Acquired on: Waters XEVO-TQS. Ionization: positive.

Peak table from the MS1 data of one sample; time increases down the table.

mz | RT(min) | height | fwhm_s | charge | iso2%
422.136 | 9.32 | 1.1e6 | 28 | - | -
278.613 | 9.32 | 6.6e5 | 22 | - | -
305.564 | 9.32 | 5.8e5 | 19 | - | -
165.106 | 9.32 | 5.7e5 | 22 | - | -
279.317 | 9.37 | 1.0e6 | 38 | - | -
123.747 | 9.37 | 9.9e5 | 32 | - | -
119.201 | 9.37 | 8.4e5 | 44 | - | -
256.783 | 9.37 | 6.7e5 | 19 | - | -
361.322 | 9.42 | 8.6e5 | 104 | - | -
427.641 | 9.42 | 8.0e5 | 16 | - | -
361.130 | 9.42 | 7.3e5 | 28 | - | -
162.353 | 9.48 | 1.1e6 | 54 | - | -
672.097 | 9.48 | 9.3e5 | 25 | - | -
520.202 | 9.48 | 8.9e5 | 28 | - | -
304.924 | 9.53 | 9.3e5 | 22 | - | -
427.513 | 9.58 | 1.0e6 | 41 | - | -
508.296 | 9.58 | 8.9e5 | 60 | - | -
135.847 | 9.58 | 7.3e5 | 25 | - | -
507.464 | 9.63 | 1.3e6 | 98 | - | -
150.189 | 9.63 | 8.8e5 | 41 | - | -
394.930 | 9.63 | 8.5e5 | 51 | - | -
421.752 | 9.63 | 7.5e5 | 19 | - | -
279.125 | 9.69 | 1.3e6 | 44 | - | -
521.035 | 9.69 | 7.0e5 | 25 | - | -
199.997 | 9.74 | 2.1e6 | 19 | - | -
149.932 | 9.74 | 1.3e6 | 28 | - | -
361.386 | 9.74 | 1.1e6 | 54 | - | -
361.258 | 9.74 | 7.5e5 | 35 | - | -
145.003 | 9.74 | 7.2e5 | 19 | - | -
427.449 | 9.79 | 7.6e5 | 28 | - | -
144.875 | 9.85 | 1.1e6 | 13 | - | -
395.378 | 9.85 | 1.1e6 | 19 | - | -
360.810 | 9.85 | 1.0e6 | 57 | - | -
157.999 | 9.85 | 1.0e6 | 19 | - | -
179.318 | 9.85 | 9.8e5 | 66 | - | -
149.804 | 9.85 | 9.4e5 | 16 | - | -
564.050 | 9.90 | 9.0e5 | 28 | - | -
361.578 | 9.90 | 8.2e5 | 28 | - | -
144.619 | 9.90 | 7.8e5 | 51 | - | -
428.153 | 9.90 | 7.6e5 | 47 | - | -
124.323 | 9.95 | 1.0e6 | 41 | - | -
359.018 | 9.95 | 9.8e5 | 35 | - | -
305.244 | 9.95 | 8.9e5 | 38 | - | -
149.740 | 9.95 | 7.9e5 | 38 | - | -
150.317 | 10.00 | 8.0e5 | 54 | - | -
507.272 | 10.00 | 4.9e5 | 19 | - | -
508.232 | 10.11 | 9.1e5 | 98 | - | -
532.749 | 10.11 | 6.6e5 | 41 | - | -
508.104 | 10.16 | 1.1e6 | 190 | - | -
305.436 | 10.16 | 1.1e6 | 79 | - | -
304.796 | 10.27 | 1.0e6 | 47 | - | -
361.642 | 10.27 | 5.7e5 | 38 | - | -
546.319 | 10.27 | 5.4e5 | 25 | - | -
360.938 | 10.32 | 1.1e6 | 25 | - | -
278.933 | 10.32 | 1.0e6 | 32 | - | -
305.500 | 10.32 | 8.9e5 | 22 | - | -
521.099 | 10.32 | 7.5e5 | 22 | - | -
163.889 | 10.32 | 5.1e5 | 25 | - | -
395.122 | 10.32 | 4.3e5 | 16 | - | -
427.769 | 10.37 | 1.3e6 | 38 | - | -
428.025 | 10.42 | 1.1e6 | 70 | - | -
361.386 | 10.42 | 1.0e6 | 60 | - | -
359.722 | 10.42 | 8.1e5 | 38 | - | -
422.392 | 10.42 | 6.4e5 | 19 | - | -
358.825 | 10.42 | 5.3e5 | 25 | - | -
564.178 | 10.48 | 6.2e5 | 41 | - | -
427.961 | 10.53 | 1.2e6 | 47 | - | -
422.264 | 10.53 | 7.8e5 | 13 | - | -
337.124 | 10.53 | 7.0e5 | 35 | - | -
394.866 | 10.53 | 6.9e5 | 25 | - | -
360.746 | 10.58 | 9.8e5 | 54 | - | -
337.188 | 10.58 | 6.5e5 | 19 | - | -
422.328 | 10.58 | 5.5e5 | 28 | - | -
278.741 | 10.58 | 5.5e5 | 25 | - | -
304.732 | 10.64 | 1.5e6 | 19 | - | -
161.649 | 10.64 | 1.1e6 | 35 | - | -
519.754 | 10.69 | 7.1e5 | 19 | - | -
361.130 | 10.74 | 1.1e6 | 28 | - | -
428.217 | 10.74 | 7.8e5 | 28 | - | -
361.450 | 10.79 | 1.5e6 | 44 | - | -
700.772 | 10.79 | 7.2e5 | 35 | - | -
361.066 | 10.85 | 1.2e6 | 95 | - | -
124.131 | 10.85 | 9.9e5 | 47 | - | -
278.997 | 10.85 | 9.3e5 | 66 | - | -
427.577 | 10.85 | 8.1e5 | 22 | - | -
334.051 | 10.85 | 5.9e5 | 19 | - | -
304.860 | 10.90 | 9.8e5 | 28 | - | -
119.265 | 10.90 | 8.6e5 | 25 | - | -
427.833 | 10.90 | 8.5e5 | 44 | - | -
164.273 | 10.90 | 4.8e5 | 25 | - | -
427.641 | 10.95 | 9.6e5 | 57 | - | -
520.138 | 10.95 | 7.2e5 | 22 | - | -
564.370 | 11.00 | 5.1e5 | 25 | - | -
421.880 | 11.06 | 1.1e6 | 28 | - | -
178.742 | 11.11 | 1.2e6 | 47 | - | -
519.946 | 11.11 | 9.3e5 | 35 | - | -
361.002 | 11.11 | 9.2e5 | 35 | - | -
179.190 | 11.11 | 8.6e5 | 16 | - | -
520.843 | 11.11 | 7.2e5 | 25 | - | -
427.705 | 11.11 | 5.7e5 | 22 | - | -
334.115 | 11.11 | 5.7e5 | 22 | - | -
508.360 | 11.16 | 1.1e6 | 47 | - | -
178.998 | 11.16 | 8.8e5 | 22 | - | -
475.971 | 11.16 | 5.9e5 | 28 | - | -
508.040 | 11.22 | 1.1e6 | 76 | - | -
333.987 | 11.22 | 9.1e5 | 38 | - | -
149.932 | 11.22 | 7.8e5 | 47 | - | -
564.562 | 11.22 | 6.4e5 | 22 | - | -
394.738 | 11.22 | 4.5e5 | 35 | - | -
181.303 | 11.22 | 4.4e5 | 35 | - | -
304.732 | 11.27 | 1.6e6 | 28 | - | -
394.866 | 11.27 | 9.9e5 | 25 | - | -
428.089 | 11.27 | 8.9e5 | 66 | - | -
334.179 | 11.27 | 7.9e5 | 35 | - | -
394.674 | 11.27 | 7.0e5 | 25 | - | -
178.678 | 11.27 | 5.6e5 | 25 | - | -
421.816 | 11.37 | 9.9e5 | 28 | - | -
395.250 | 11.37 | 7.5e5 | 35 | - | -
333.923 | 11.37 | 6.7e5 | 22 | - | -
715.942 | 11.37 | 4.6e5 | 13 | - | -
360.746 | 11.43 | 1.0e6 | 28 | - | -
304.860 | 11.43 | 8.7e5 | 19 | - | -
162.033 | 11.43 | 8.1e5 | 22 | - | -
422.392 | 11.43 | 7.1e5 | 13 | - | -
672.353 | 11.43 | 4.0e5 | 19 | - | -
361.194 | 11.48 | 1.3e6 | 16 | - | -
427.769 | 11.48 | 8.9e5 | 32 | - | -
563.730 | 11.53 | 1.5e6 | 25 | - | -
333.731 | 11.53 | 9.8e5 | 51 | - | -
360.874 | 11.53 | 9.3e5 | 111 | - | -
509.065 | 11.53 | 6.4e5 | 32 | - | -
431.802 | 11.53 | 6.3e5 | 32 | - | -
161.584 | 11.58 | 9.5e5 | 57 | - | -
161.649 | 11.58 | 8.1e5 | 85 | - | -
721.319 | 11.58 | 7.1e5 | 32 | - | -
179.190 | 11.69 | 1.1e6 | 114 | - | -
118.497 | 11.69 | 9.0e5 | 57 | - | -
797.359 | 11.69 | 8.7e5 | 35 | - | -
278.869 | 11.69 | 7.6e5 | 32 | - | -
333.795 | 11.69 | 7.6e5 | 41 | - | -
337.316 | 11.69 | 7.5e5 | 35 | - | -
334.243 | 11.74 | 1.5e6 | 38 | - | -
672.097 | 11.74 | 8.4e5 | 25 | - | -
507.784 | 11.80 | 1.6e6 | 32 | - | -
333.859 | 11.80 | 5.0e5 | 38 | - | -
178.870 | 11.85 | 1.4e6 | 13 | - | -
361.322 | 11.85 | 1.2e6 | 32 | - | -
304.732 | 11.90 | 1.2e6 | 25 | - | -
564.370 | 11.90 | 1.0e6 | 35 | - | -
279.125 | 11.90 | 8.8e5 | 19 | - | -
361.514 | 11.90 | 6.4e5 | 38 | - | -
421.880 | 11.90 | 5.5e5 | 16 | - | -
118.945 | 11.90 | 4.0e5 | 25 | - | -
178.678 | 11.95 | 8.3e5 | 38 | - | -
161.777 | 12.01 | 1.1e6 | 47 | - | -
519.818 | 12.01 | 1.0e6 | 63 | - | -
334.307 | 12.01 | 9.0e5 | 63 | - | -
164.081 | 12.01 | 7.7e5 | 19 | - | -
508.232 | 12.01 | 7.5e5 | 35 | - | -
402.355 | 12.01 | 7.0e5 | 25 | - | -
139.561 | 12.01 | 6.7e5 | 25 | - | -
149.932 | 12.06 | 9.6e5 | 22 | - | -
563.858 | 12.06 | 7.0e5 | 38 | - | -
797.039 | 12.11 | 1.7e6 | 19 | - | -
507.464 | 12.11 | 1.3e6 | 22 | - | -
333.859 | 12.11 | 5.2e5 | 19 | - | -
178.806 | 12.17 | 8.0e5 | 51 | - | -
124.195 | 12.17 | 7.1e5 | 51 | - | -
360.106 | 12.22 | 2.7e6 | 111 | - | -
520.075 | 12.22 | 1.0e6 | 19 | - | -
520.331 | 12.22 | 5.9e5 | 47 | - | -
361.258 | 12.27 | 1.4e6 | 22 | - | -
520.010 | 12.27 | 8.4e5 | 51 | - | -
507.336 | 12.27 | 7.9e5 | 66 | - | -
161.969 | 12.27 | 7.5e5 | 25 | - | -
162.353 | 12.27 | 6.6e5 | 32 | - | -
529.804 | 12.27 | 6.5e5 | 25 | - | -
361.386 | 12.32 | 1.2e6 | 66 | - | -
427.833 | 12.32 | 8.6e5 | 32 | - | -
520.267 | 12.32 | 8.3e5 | 47 | - | -
123.939 | 12.32 | 7.0e5 | 63 | - | -
304.924 | 12.38 | 1.2e6 | 85 | - | -
334.051 | 12.38 | 7.5e5 | 51 | - | -
371.308 | 12.38 | 6.8e5 | 35 | - | -
422.200 | 12.38 | 6.2e5 | 44 | - | -
144.875 | 12.43 | 9.4e5 | 51 | - | -
161.841 | 12.43 | 9.1e5 | 44 | - | -
512.777 | 12.43 | 7.8e5 | 22 | - | -
161.520 | 12.43 | 6.1e5 | 32 | - | -
427.705 | 12.43 | 5.7e5 | 38 | - | -
118.497 | 12.48 | 1.1e6 | 54 | - | -
162.225 | 12.48 | 7.7e5 | 51 | - | -
123.811 | 12.48 | 7.1e5 | 25 | - | -
422.072 | 12.48 | 5.5e5 | 44 | - | -
519.946 | 12.48 | 5.4e5 | 25 | - | -
278.741 | 12.53 | 1.1e6 | 47 | - | -
428.217 | 12.53 | 9.9e5 | 25 | - | -
507.400 | 12.53 | 8.7e5 | 32 | - | -
628.315 | 12.53 | 6.3e5 | 19 | - | -
797.423 | 12.53 | 5.3e5 | 54 | - | -
360.810 | 12.59 | 1.1e6 | 117 | - | -
667.360 | 12.59 | 6.8e5 | 32 | - | -
371.180 | 12.59 | 6.1e5 | 19 | - | -
279.317 | 12.64 | 1.0e6 | 35 | - | -
359.850 | 12.69 | 2.3e6 | 13 | - | -
161.969 | 12.69 | 1.2e6 | 54 | - | -
304.732 | 12.69 | 1.2e6 | 28 | - | -
179.126 | 12.69 | 7.3e5 | 117 | - | -
145.003 | 12.69 | 7.0e5 | 16 | - | -
666.912 | 12.69 | 5.3e5 | 41 | - | -
783.213 | 12.69 | 4.0e5 | 32 | - | -
427.769 | 12.75 | 8.3e5 | 38 | - | -
519.754 | 12.75 | 7.0e5 | 35 | - | -
124.323 | 12.80 | 6.1e5 | 32 | - | -
428.153 | 12.80 | 4.7e5 | 25 | - | -
139.881 | 12.85 | 9.7e5 | 66 | - | -
304.860 | 12.90 | 1.3e6 | 60 | - | -
179.062 | 12.90 | 9.2e5 | 54 | - | -
358.953 | 12.90 | 8.2e5 | 22 | - | -
428.089 | 12.90 | 6.7e5 | 19 | - | -
360.042 | 12.96 | 2.6e6 | 215 | - | -
507.912 | 12.96 | 1.1e6 | 111 | - | -
361.130 | 12.96 | 1.0e6 | 41 | - | -
674.337 | 12.96 | 5.3e5 | 19 | - | -
333.603 | 13.01 | 2.5e6 | 28 | - | -
162.161 | 13.01 | 7.7e5 | 32 | - | -
672.353 | 13.06 | 9.7e5 | 28 | - | -
755.947 | 13.06 | 6.7e5 | 35 | - | -
361.386 | 13.11 | 1.0e6 | 98 | - | -
178.934 | 13.11 | 9.5e5 | 63 | - | -
161.905 | 13.17 | 1.1e6 | 22 | - | -
278.869 | 13.17 | 8.3e5 | 66 | - | -
361.322 | 13.22 | 1.0e6 | 47 | - | -
180.663 | 13.22 | 8.5e5 | 47 | - | -
334.435 | 13.22 | 6.8e5 | 44 | - | -
422.072 | 13.27 | 4.8e5 | 22 | - | -
180.919 | 13.33 | 1.1e6 | 54 | - | -
140.265 | 13.33 | 8.3e5 | 19 | - | -
577.172 | 13.33 | 5.5e5 | 32 | - | -
359.722 | 13.38 | 1.1e6 | 114 | - | -
361.514 | 13.38 | 9.7e5 | 35 | - | -
181.047 | 13.38 | 8.0e5 | 19 | - | -
371.308 | 13.38 | 5.7e5 | 38 | - | -
797.679 | 13.43 | 1.6e6 | 35 | - | -
279.189 | 13.43 | 7.4e5 | 16 | - | -
564.178 | 13.43 | 5.3e5 | 38 | - | -
139.817 | 13.48 | 7.1e5 | 44 | - | -
334.051 | 13.48 | 6.4e5 | 28 | - | -
304.860 | 13.54 | 1.1e6 | 28 | - | -
180.855 | 13.54 | 1.0e6 | 22 | - | -
333.795 | 13.54 | 9.9e5 | 35 | - | -
178.998 | 13.54 | 9.6e5 | 57 | - | -
428.025 | 13.54 | 7.3e5 | 38 | - | -
140.329 | 13.54 | 6.6e5 | 25 | - | -
520.394 | 13.59 | 1.3e6 | 13 | - | -
422.136 | 13.59 | 1.1e6 | 38 | - | -
178.678 | 13.59 | 4.4e5 | 41 | - | -
139.753 | 13.64 | 1.0e6 | 16 | - | -
180.727 | 13.64 | 6.9e5 | 32 | - | -
162.097 | 13.69 | 1.0e6 | 85 | - | -
334.499 | 13.69 | 7.8e5 | 32 | - | -
358.761 | 13.69 | 7.0e5 | 22 | - | -
140.201 | 13.75 | 8.8e5 | 22 | - | -
520.010 | 13.75 | 8.3e5 | 95 | - | -
162.161 | 13.75 | 7.3e5 | 38 | - | -
162.289 | 13.80 | 1.0e6 | 32 | - | -
180.663 | 13.80 | 6.8e5 | 16 | - | -
333.859 | 13.80 | 6.5e5 | 44 | - | -
520.267 | 13.80 | 5.6e5 | 19 | - | -
161.841 | 13.85 | 1.1e6 | 35 | - | -
520.523 | 13.85 | 8.5e5 | 41 | - | -
630.684 | 13.85 | 5.6e5 | 25 | - | -
757.163 | 13.85 | 5.0e5 | 19 | - | -
304.988 | 13.91 | 1.6e6 | 19 | - | -
422.072 | 13.91 | 9.2e5 | 35 | - | -
161.777 | 13.91 | 8.2e5 | 25 | - | -
305.436 | 13.96 | 1.3e6 | 76 | - | -
360.810 | 13.96 | 9.3e5 | 32 | - | -
395.058 | 13.96 | 8.1e5 | 32 | - | -
508.232 | 13.96 | 7.4e5 | 25 | - | -
371.116 | 14.01 | 1.2e6 | 19 | - | -
507.784 | 14.01 | 1.1e6 | 28 | - | -
140.073 | 14.01 | 1.0e6 | 35 | - | -
798.511 | 14.01 | 9.1e5 | 28 | - | -
118.817 | 14.01 | 5.6e5 | 28 | - | -
161.905 | 14.06 | 1.6e6 | 25 | - | -
395.250 | 14.06 | 6.8e5 | 38 | - | -
334.115 | 14.06 | 6.3e5 | 44 | - | -
432.058 | 14.06 | 5.3e5 | 25 | - | -
797.423 | 14.12 | 8.2e5 | 57 | - | -
457.343 | 14.12 | 7.0e5 | 22 | - | -
334.243 | 14.12 | 5.8e5 | 28 | - | -
563.794 | 14.17 | 7.5e5 | 16 | - | -
336.996 | 14.17 | 5.2e5 | 22 | - | -
279.253 | 14.22 | 4.2e5 | 22 | - | -
278.933 | 14.27 | 1.2e6 | 32 | - | -
181.175 | 14.27 | 9.9e5 | 28 | - | -
507.656 | 14.27 | 9.0e5 | 32 | - | -
361.514 | 14.27 | 8.2e5 | 22 | - | -
179.254 | 14.27 | 7.3e5 | 28 | - | -
178.806 | 14.27 | 6.6e5 | 28 | - | -
279.061 | 14.27 | 6.3e5 | 25 | - | -
672.161 | 14.33 | 9.5e5 | 66 | - | -
346.086 | 14.33 | 6.9e5 | 28 | - | -
180.855 | 14.33 | 6.8e5 | 28 | - | -
140.009 | 14.38 | 1.1e6 | 51 | - | -
361.706 | 14.38 | 6.4e5 | 16 | - | -
507.720 | 14.43 | 1.1e6 | 16 | - | -
181.239 | 14.43 | 1.0e6 | 32 | - | -
336.932 | 14.43 | 9.2e5 | 28 | - | -
672.545 | 14.43 | 8.5e5 | 25 | - | -
599.319 | 14.43 | 5.5e5 | 25 | - | -
180.727 | 14.64 | 9.9e5 | 25 | - | -
118.433 | 14.70 | 2.2e6 | 51 | - | -
361.322 | 14.75 | 1.5e6 | 13 | - | -
722.343 | 14.80 | 2.1e6 | 13 | - | -
360.746 | 14.85 | 1.4e6 | 19 | - | -
667.424 | 14.85 | 1.3e6 | 22 | - | -
359.786 | 14.91 | 4.3e6 | 51 | - | -
331.683 | 14.91 | 2.8e6 | 16 | - | -
720.935 | 14.91 | 2.5e6 | 13 | - | -
305.052 | 14.91 | 2.0e6 | 19 | - | -
720.871 | 14.91 | 1.7e6 | 16 | - | -
722.279 | 14.91 | 1.6e6 | 16 | - | -
361.066 | 14.91 | 1.3e6 | 38 | - | -
361.578 | 14.91 | 1.0e6 | 22 | - | -
809.520 | 14.96 | 4.0e6 | 47 | - | -
721.255 | 14.96 | 2.7e6 | 13 | - | -
721.127 | 14.96 | 2.6e6 | 28 | - | -
333.667 | 14.96 | 2.2e6 | 28 | - | -
721.575 | 14.96 | 2.1e6 | 19 | - | -
721.063 | 14.96 | 2.0e6 | 16 | - | -
695.460 | 14.96 | 1.9e6 | 22 | - | -
721.511 | 14.96 | 1.8e6 | 35 | - | -
720.999 | 14.96 | 1.7e6 | 25 | - | -
721.319 | 14.96 | 1.6e6 | 19 | - | -
305.180 | 14.96 | 1.5e6 | 32 | - | -
305.116 | 14.96 | 1.5e6 | 35 | - | -
722.471 | 14.96 | 1.5e6 | 19 | - | -
797.871 | 15.01 | 4.7e6 | 35 | - | -
783.149 | 15.01 | 4.5e6 | 47 | - | -
783.661 | 15.01 | 4.0e6 | 38 | - | -
798.383 | 15.01 | 4.0e6 | 44 | - | -
756.395 | 15.01 | 3.7e6 | 63 | - | -
783.597 | 15.01 | 3.5e6 | 44 | - | -
783.725 | 15.01 | 3.0e6 | 44 | - | -
756.203 | 15.01 | 3.0e6 | 57 | - | -
756.523 | 15.01 | 2.9e6 | 47 | - | -
756.651 | 15.01 | 2.4e6 | 22 | - | -
721.191 | 15.01 | 2.2e6 | 22 | - | -
756.971 | 15.01 | 2.0e6 | 19 | - | -
757.483 | 15.01 | 2.0e6 | 32 | - | -
757.547 | 15.01 | 1.9e6 | 28 | - | -
757.611 | 15.01 | 1.9e6 | 16 | - | -
361.386 | 15.01 | 1.4e6 | 25 | - | -
742.505 | 15.01 | 1.2e6 | 25 | - | -
756.331 | 15.07 | 4.6e6 | 38 | - | -
797.999 | 15.07 | 4.5e6 | 38 | - | -
756.587 | 15.07 | 2.7e6 | 57 | - | -
756.139 | 15.07 | 2.7e6 | 47 | - | -
755.947 | 15.07 | 2.6e6 | 51 | - | -
770.092 | 15.07 | 2.4e6 | 35 | - | -
761.195 | 15.07 | 2.0e6 | 13 | - | -
787.438 | 15.07 | 1.9e6 | 13 | - | -
756.715 | 15.07 | 1.7e6 | 16 | - | -
783.277 | 15.12 | 5.2e6 | 54 | - | -
782.573 | 15.12 | 4.9e6 | 44 | - | -
783.213 | 15.12 | 4.8e6 | 32 | - | -
782.637 | 15.12 | 4.7e6 | 28 | - | -
782.701 | 15.12 | 4.1e6 | 41 | - | -
811.440 | 15.12 | 4.1e6 | 32 | - | -
782.893 | 15.12 | 4.1e6 | 47 | - | -
798.063 | 15.12 | 4.0e6 | 38 | - | -
783.533 | 15.12 | 4.0e6 | 44 | - | -
809.072 | 15.12 | 3.6e6 | 44 | - | -
783.341 | 15.12 | 3.6e6 | 47 | - | -
784.110 | 15.12 | 3.3e6 | 35 | - | -
756.459 | 15.12 | 3.3e6 | 47 | - | -
784.558 | 15.12 | 3.2e6 | 44 | - | -
809.648 | 15.12 | 3.1e6 | 44 | - | -
770.284 | 15.12 | 3.0e6 | 25 | - | -
798.767 | 15.12 | 2.8e6 | 19 | - | -
756.907 | 15.12 | 2.3e6 | 22 | - | -
305.500 | 15.12 | 1.9e6 | 38 | - | -
757.675 | 15.12 | 1.8e6 | 25 | - | -
757.099 | 15.12 | 1.6e6 | 28 | - | -
799.023 | 15.12 | 1.5e6 | 19 | - | -
823.729 | 15.17 | 5.0e6 | 41 | - | -
811.120 | 15.17 | 4.9e6 | 32 | - | -
825.329 | 15.17 | 4.8e6 | 32 | - | -
784.045 | 15.17 | 4.6e6 | 38 | - | -
782.957 | 15.17 | 4.5e6 | 38 | - | -
798.319 | 15.17 | 4.3e6 | 28 | - | -
798.447 | 15.17 | 4.2e6 | 44 | - | -
810.928 | 15.17 | 3.7e6 | 44 | - | -
808.176 | 15.17 | 3.4e6 | 38 | - | -
785.454 | 15.17 | 3.3e6 | 22 | - | -
798.575 | 15.17 | 3.3e6 | 35 | - | -
785.326 | 15.17 | 3.3e6 | 41 | - | -
811.632 | 15.17 | 3.3e6 | 28 | - | -
